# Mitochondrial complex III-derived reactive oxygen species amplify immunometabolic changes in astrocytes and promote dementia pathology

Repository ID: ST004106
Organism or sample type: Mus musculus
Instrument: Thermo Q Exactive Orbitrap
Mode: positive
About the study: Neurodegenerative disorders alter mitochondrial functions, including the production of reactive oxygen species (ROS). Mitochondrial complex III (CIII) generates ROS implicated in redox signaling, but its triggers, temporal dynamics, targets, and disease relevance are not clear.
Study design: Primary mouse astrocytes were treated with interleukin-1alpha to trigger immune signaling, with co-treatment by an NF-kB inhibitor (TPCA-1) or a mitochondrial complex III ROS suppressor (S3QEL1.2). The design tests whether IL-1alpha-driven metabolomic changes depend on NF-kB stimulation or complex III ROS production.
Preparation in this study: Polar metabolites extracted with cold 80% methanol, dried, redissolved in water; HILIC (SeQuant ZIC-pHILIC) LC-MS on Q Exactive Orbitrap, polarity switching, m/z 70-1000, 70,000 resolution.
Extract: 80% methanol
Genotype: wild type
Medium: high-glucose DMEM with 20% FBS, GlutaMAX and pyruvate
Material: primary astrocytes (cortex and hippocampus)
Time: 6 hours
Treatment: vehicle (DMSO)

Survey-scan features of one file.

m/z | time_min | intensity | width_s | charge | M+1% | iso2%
294.206 | 1.83 | 5.5e4 | 11 | - | - | -
87.734 | 1.83 | 3.6e4 | 11 | - | - | -
388.316 | 1.85 | 3.4e5 | 17 | - | - | -
815.632 | 1.85 | 2.0e5 | 17 | - | - | -
678.506 | 1.85 | 1.9e5 | 12 | 1 | 45 | -
354.336 | 1.85 | 1.4e5 | 9 | - | - | -
454.373 | 1.85 | 1.3e5 | 11 | - | - | -
440.358 | 1.85 | 1.3e5 | 8 | - | - | -
692.521 | 1.85 | 1.3e5 | 11 | - | - | -
885.546 | 1.85 | 1.1e5 | 14 | - | - | -
81.616 | 1.85 | 1.0e5 | 19 | - | - | -
567.361 | 1.85 | 8.9e4 | 13 | - | - | -
78.614 | 1.85 | 3.6e4 | 6 | - | - | -
840.572 | 1.87 | 4.3e5 | 17 | 1 | 41 | -
473.264 | 1.87 | 4.2e5 | 15 | 1 | 27 | -
811.666 | 1.87 | 2.3e5 | 15 | 1 | 77 | -
887.562 | 1.87 | 1.9e5 | 13 | - | - | -
717.589 | 1.87 | 1.7e5 | 17 | - | - | -
445.246 | 1.87 | 1.7e5 | 14 | - | - | -
800.613 | 1.87 | 1.5e5 | 18 | - | - | -
596.377 | 1.87 | 1.2e5 | 4 | - | - | -
375.321 | 1.87 | 1.1e5 | 14 | - | - | -
484.384 | 1.87 | 1.1e5 | 14 | - | - | -
410.347 | 1.87 | 1.1e5 | 11 | - | - | -
426.342 | 1.87 | 7.0e4 | 11 | - | - | -
802.535 | 1.87 | 6.3e4 | 13 | - | - | -
784.514 | 1.87 | 5.9e4 | 18 | - | - | -
415.211 | 1.89 | 4.2e5 | 17 | 1 | 28 | -
785.649 | 1.89 | 1.6e5 | 20 | - | - | -
749.585 | 1.89 | 1.5e5 | 13 | - | - | -
810.523 | 1.89 | 1.4e5 | 20 | - | - | -
153.091 | 1.89 | 1.3e5 | 17 | - | - | -
394.352 | 1.89 | 1.3e5 | 12 | - | - | -
352.320 | 1.89 | 9.3e4 | 12 | - | - | -
771.605 | 1.89 | 9.0e4 | 9 | - | - | -
776.606 | 1.89 | 7.9e4 | 18 | - | - | -
508.325 | 1.89 | 6.9e4 | 8 | - | - | -
370.331 | 1.89 | 6.2e4 | 7 | - | - | -
118.065 | 1.89 | 3.9e4 | 9 | - | - | -
298.273 | 1.91 | 3.8e5 | 17 | 1 | 16 | -
689.558 | 1.91 | 2.4e5 | 20 | 1 | 44 | -
818.637 | 1.91 | 2.0e5 | 23 | - | - | -
387.192 | 1.91 | 1.8e5 | 19 | - | - | -
757.620 | 1.91 | 1.4e5 | 17 | - | - | -
230.175 | 1.91 | 1.2e5 | 10 | - | - | -
312.253 | 1.91 | 1.2e5 | 18 | - | - | -
566.302 | 1.91 | 1.1e5 | 9 | - | - | -
404.219 | 1.91 | 1.0e5 | 9 | - | - | -
877.561 | 1.91 | 9.6e4 | 17 | 1 | 62 | -
442.316 | 1.91 | 8.8e4 | 15 | - | - | -
389.320 | 1.91 | 8.1e4 | 15 | - | - | -
350.326 | 1.91 | 7.8e4 | 6 | - | - | -
791.616 | 1.91 | 5.9e4 | 15 | - | - | -
841.620 | 1.91 | 5.2e4 | 19 | - | - | -
285.133 | 1.93 | 3.7e5 | 14 | - | - | -
442.337 | 1.93 | 1.8e5 | 17 | - | - | -
78.174 | 1.93 | 1.7e5 | 15 | - | - | -
354.311 | 1.93 | 1.7e5 | 11 | - | - | -
356.261 | 1.93 | 1.5e5 | 17 | - | - | -
486.345 | 1.93 | 1.5e5 | 12 | - | - | -
323.185 | 1.93 | 1.3e5 | 15 | - | - | -
762.528 | 1.93 | 1.3e5 | 18 | - | - | -
460.269 | 1.93 | 1.0e5 | 18 | - | - | -
552.351 | 1.93 | 9.2e4 | 8 | - | - | -
440.281 | 1.93 | 8.0e4 | 15 | - | - | -
336.325 | 1.93 | 7.7e4 | 14 | - | - | -
396.332 | 1.93 | 7.5e4 | 19 | - | - | -
78.285 | 1.93 | 7.2e4 | 9 | - | - | -
155.106 | 1.93 | 6.2e4 | 26 | - | - | -
356.326 | 1.95 | 2.7e5 | 17 | 1 | 32 | -
675.542 | 1.95 | 2.5e5 | 13 | 1 | 44 | -
115.123 | 1.95 | 1.6e5 | 37 | - | - | -
309.159 | 1.95 | 1.6e5 | 12 | 1 | 28 | -
759.634 | 1.95 | 1.5e5 | 24 | 1 | 65 | -
398.261 | 1.95 | 1.4e5 | 13 | - | - | -
367.269 | 1.95 | 1.2e5 | 10 | - | - | -
316.284 | 1.95 | 9.8e4 | 13 | - | - | -
379.248 | 1.95 | 9.8e4 | 17 | - | - | -
429.248 | 1.95 | 9.6e4 | 10 | - | - | -
213.148 | 1.95 | 9.2e4 | 14 | - | - | -
370.306 | 1.95 | 7.8e4 | 12 | - | - | -
195.138 | 1.95 | 7.7e4 | 15 | - | - | -
798.538 | 1.95 | 7.1e4 | 27 | - | - | -
599.503 | 1.95 | 6.0e4 | 12 | - | - | -
746.512 | 1.95 | 5.8e4 | 18 | - | - | -
229.227 | 1.95 | 5.4e4 | 300 | - | - | -
81.288 | 1.95 | 5.4e4 | 9 | - | - | -
470.368 | 1.95 | 5.3e4 | 11 | - | - | -
799.666 | 1.95 | 5.0e4 | 11 | - | - | -
384.295 | 1.97 | 3.9e5 | 13 | - | - | -
330.245 | 1.97 | 3.1e5 | 18 | 1 | 24 | -
314.268 | 1.97 | 1.7e5 | 17 | - | - | -
819.640 | 1.97 | 9.9e4 | 24 | - | - | -
294.242 | 1.97 | 8.7e4 | 17 | - | - | -
258.242 | 1.97 | 8.7e4 | 14 | - | - | -
788.545 | 1.97 | 8.3e4 | 18 | - | - | -
787.664 | 1.97 | 7.7e4 | 18 | - | - | -
84.057 | 1.97 | 6.4e4 | 46 | - | - | -
186.185 | 1.97 | 5.9e4 | 89 | - | - | -
310.237 | 1.97 | 5.5e4 | 13 | - | - | -
